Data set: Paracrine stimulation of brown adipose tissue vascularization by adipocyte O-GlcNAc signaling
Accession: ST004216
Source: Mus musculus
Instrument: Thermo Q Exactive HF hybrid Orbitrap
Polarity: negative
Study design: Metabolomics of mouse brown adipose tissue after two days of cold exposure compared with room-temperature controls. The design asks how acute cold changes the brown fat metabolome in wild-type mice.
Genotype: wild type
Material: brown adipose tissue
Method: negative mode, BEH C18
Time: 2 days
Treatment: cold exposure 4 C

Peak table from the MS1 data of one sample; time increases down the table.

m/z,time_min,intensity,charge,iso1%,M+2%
182.5096,0.61,9.5e4,-,-,-
112.9373,0.61,8.4e4,-,-,-
293.9920,0.61,8.2e4,-,-,-
223.0011,0.61,7.1e4,-,-,-
554.1235,0.61,6.3e4,-,-,-
97.9594,0.61,5.7e4,-,-,-
332.0208,0.61,3.5e4,-,-,-
432.0711,0.61,3.0e4,-,-,-
709.1237,0.61,3.2e5,-,-,-
126.0027,0.61,3.0e5,-,-,-
565.0477,0.61,2.8e5,-,-,-
196.9506,0.61,2.8e5,-,-,-
231.0272,0.61,2.7e5,-,-,-
271.1042,0.61,2.5e5,-,-,-
178.9401,0.61,2.5e5,-,-,-
72.9930,0.61,2.2e5,-,-,-
489.0409,0.61,2.2e5,-,-,-
203.0672,0.61,2.0e5,-,-,-
190.0179,0.61,1.7e5,-,-,-
668.0415,0.61,1.5e5,-,-,-
233.0776,0.61,1.5e5,-,-,-
237.9884,0.61,1.4e5,-,-,-
265.9971,0.61,1.4e5,-,-,-
425.0801,0.61,1.4e5,-,-,-
398.0253,0.61,1.4e5,-,-,-
308.9776,0.61,1.4e5,-,-,-
288.0833,0.61,1.3e5,-,-,-
258.7394,0.61,1.3e5,-,-,-
268.9827,0.61,1.2e5,-,-,-
371.0146,0.61,1.2e5,-,-,-
348.5218,0.61,1.1e5,-,-,-
182.0129,0.61,1.1e5,-,-,-
360.0697,0.61,1.1e5,-,-,-
698.0533,0.61,1.1e5,-,-,-
132.5912,0.61,1.1e5,-,-,-
133.4393,0.61,1.1e5,-,-,-
217.0827,0.61,1.1e5,-,-,-
118.9986,0.61,1.0e5,-,-,-
138.9801,0.61,1.0e5,-,-,-
262.0022,0.61,9.6e4,-,-,-
402.9945,0.61,9.4e4,-,-,-
213.0039,0.61,9.3e4,-,-,-
174.0407,0.61,9.3e4,-,-,-
189.0516,0.61,8.4e4,-,-,-
201.0168,0.61,7.6e4,-,-,-
219.0620,0.61,7.6e4,-,-,-
80.9637,0.61,6.5e4,-,-,-
208.0284,0.61,6.3e4,-,-,-
404.0593,0.61,5.1e4,-,-,-
306.0762,0.62,3.4e5,-,-,-
253.0496,0.62,3.0e5,-,-,-
299.0040,0.62,2.2e5,-,-,-
114.0197,0.62,2.0e5,-,-,-
314.0183,0.62,1.9e5,-,-,-
185.0124,0.62,1.9e5,-,-,-
243.0272,0.62,1.6e5,-,-,-
176.0564,0.62,1.5e5,-,-,-
272.0535,0.62,1.5e5,-,-,-
310.0710,0.62,1.4e5,-,-,-
283.0600,0.62,1.2e5,-,-,-
260.0883,0.62,1.1e5,-,-,-
298.0233,0.62,1.0e5,-,-,-
239.0340,0.62,9.2e4,-,-,-
247.0931,0.62,9.1e4,-,-,-
144.0667,0.62,8.5e4,-,-,-
243.0981,0.62,8.1e4,-,-,-
272.0878,0.62,8.0e4,-,-,-
200.0563,0.62,3.5e4,-,-,-
122.9759,0.63,3.3e5,-,-,-
105.0193,0.63,2.9e5,-,-,-
736.1611,0.63,2.8e5,-,-,-
223.9798,0.63,2.8e5,-,-,-
199.8048,0.63,2.5e5,-,-,-
190.0721,0.63,2.4e5,-,-,-
414.1295,0.63,2.4e5,-,-,-
308.0983,0.63,2.4e5,-,-,-
523.0755,0.63,2.2e5,-,-,-
612.1161,0.63,1.9e5,-,-,-
187.0248,0.63,1.8e5,-,-,-
191.0247,0.63,1.7e5,-,-,-
449.1076,0.63,1.6e5,-,-,-
161.0568,0.63,1.4e5,-,-,-
73.0294,0.63,1.4e5,-,-,-
94.9808,0.63,1.3e5,-,-,-
220.0323,0.63,1.3e5,-,-,-
272.0440,0.63,9.8e4,-,-,-
218.0780,0.63,8.8e4,-,-,-
363.0335,0.63,7.1e4,-,-,-
274.1040,0.63,5.8e4,-,-,-
228.0641,0.64,3.2e5,-,-,-
354.0720,0.64,3.0e5,-,-,-
126.9050,0.64,3.0e5,-,-,-
202.0719,0.64,2.0e5,-,-,-
79.9562,0.64,1.9e5,-,-,-
300.0393,0.64,1.2e5,-,-,-
190.8407,0.64,1.2e5,-,-,-
533.1041,0.64,1.1e5,-,-,-
191.1978,0.64,8.9e4,-,-,-
348.9945,0.64,8.8e4,-,-,-
123.6287,0.64,7.2e4,-,-,-
302.9839,0.64,5.1e4,-,-,-
87.0087,0.65,3.1e5,-,-,-
112.9853,0.65,3.0e5,-,-,-
307.0474,0.65,2.6e5,-,-,-
106.9808,0.65,2.6e5,-,-,-
181.0289,0.65,2.2e5,-,-,-
294.0688,0.65,1.7e5,-,-,-
411.0745,0.65,1.7e5,-,-,-
113.0357,0.65,1.6e5,-,-,-
243.0384,0.65,1.5e5,-,-,-
226.0390,0.65,1.2e5,-,-,-
277.0370,0.65,7.7e4,-,-,-
109.0408,0.65,6.5e4,-,-,-
260.1135,0.65,6.2e4,-,-,-
124.9879,0.66,3.0e5,-,-,-
252.0544,0.66,3.0e5,-,-,-
275.0535,0.66,2.5e5,-,-,-
125.0009,0.66,2.3e5,-,-,-
364.0916,0.66,1.8e5,-,-,-
123.6265,0.66,1.7e5,-,-,-
124.3900,0.66,1.6e5,-,-,-
265.1402,0.66,1.5e5,-,-,-
175.0724,0.66,1.2e5,-,-,-
175.0248,0.66,1.1e5,-,-,-
143.0350,0.66,1.0e5,-,-,-
202.0833,0.66,9.4e4,-,-,-
232.0935,0.66,7.6e4,-,-,-
254.0336,0.66,6.4e4,-,-,-
162.0772,0.67,3.5e5,-,-,-
154.9283,0.67,3.3e5,-,-,-
259.9397,0.67,3.3e5,-,-,-
146.9831,0.67,3.3e5,-,-,-
251.0317,0.67,3.0e5,-,-,-
94.9250,0.67,2.5e5,-,-,-
251.9946,0.67,2.3e5,-,-,-
176.0096,0.67,2.1e5,-,-,-
131.0350,0.67,1.8e5,-,-,-
99.0085,0.67,1.4e5,-,-,-
161.9940,0.67,1.2e5,-,-,-
249.0784,0.67,1.2e5,-,-,-
390.9629,0.67,1.1e5,-,-,-
116.0353,0.68,2.1e5,-,-,-
257.0752,0.68,2.1e5,-,-,-
274.0904,0.68,1.5e5,-,-,-
240.9964,0.68,1.5e5,-,-,-
141.9804,0.68,1.4e5,-,-,-
175.9999,0.68,1.3e5,-,-,-
229.0230,0.68,1.2e5,-,-,-
247.0627,0.68,9.8e4,-,-,-
168.0278,0.68,8.0e4,-,-,-
307.1144,0.68,6.4e4,-,-,-
426.0217,0.69,3.1e5,-,-,-
86.7614,0.69,2.9e5,-,-,-
133.0507,0.69,2.8e5,-,-,-
348.0368,0.69,2.6e5,-,-,-
196.0227,0.69,2.4e5,-,-,-
256.0590,0.69,2.2e5,-,-,-
239.0770,0.69,2.1e5,-,-,-
293.0324,0.69,1.8e5,-,-,-
149.0455,0.69,1.3e5,-,-,-
442.9542,0.69,1.2e5,-,-,-
535.0831,0.69,9.6e4,-,-,-
209.9661,0.69,6.6e4,-,-,-
154.9985,0.69,5.9e4,-,-,-
159.0775,0.69,5.3e4,-,-,-
209.0666,0.69,3.4e5,-,-,-
242.1008,0.69,3.3e5,-,-,-
98.0070,0.69,3.3e5,-,-,-
220.0825,0.69,3.1e5,-,-,-
266.0878,0.69,3.0e5,-,-,-
382.1002,0.69,2.9e5,-,-,-
414.0431,0.69,2.7e5,-,-,-
112.0517,0.69,2.7e5,-,-,-
147.0663,0.69,2.7e5,-,-,-
335.0125,0.69,2.7e5,-,-,-
504.9956,0.69,2.6e5,-,-,-
222.0982,0.69,2.4e5,-,-,-
536.9433,0.69,2.4e5,-,-,-
468.9565,0.69,2.3e5,-,-,-
588.0745,0.69,2.1e5,-,-,-
173.0932,0.69,2.0e5,-,-,-
228.0811,0.69,2.0e5,-,-,-
160.0616,0.69,1.9e5,-,-,-
334.0243,0.69,1.9e5,-,-,-
349.9982,0.69,1.8e5,-,-,-
245.0300,0.69,1.7e5,-,-,-
328.0582,0.69,1.6e5,-,-,-
384.0322,0.69,1.6e5,-,-,-
214.0696,0.69,1.5e5,-,-,-
542.9506,0.69,1.4e5,-,-,-
307.0021,0.69,1.4e5,-,-,-
350.9863,0.69,1.3e5,-,-,-
193.0353,0.69,1.3e5,-,-,-
608.0767,0.69,1.2e5,-,-,-
281.0363,0.69,1.0e5,-,-,-
514.0781,0.69,9.2e4,-,-,-
282.0108,0.69,9.1e4,-,-,-
560.0802,0.69,7.3e4,-,-,-
282.0357,0.69,6.8e4,-,-,-
433.9592,0.69,6.1e4,-,-,-
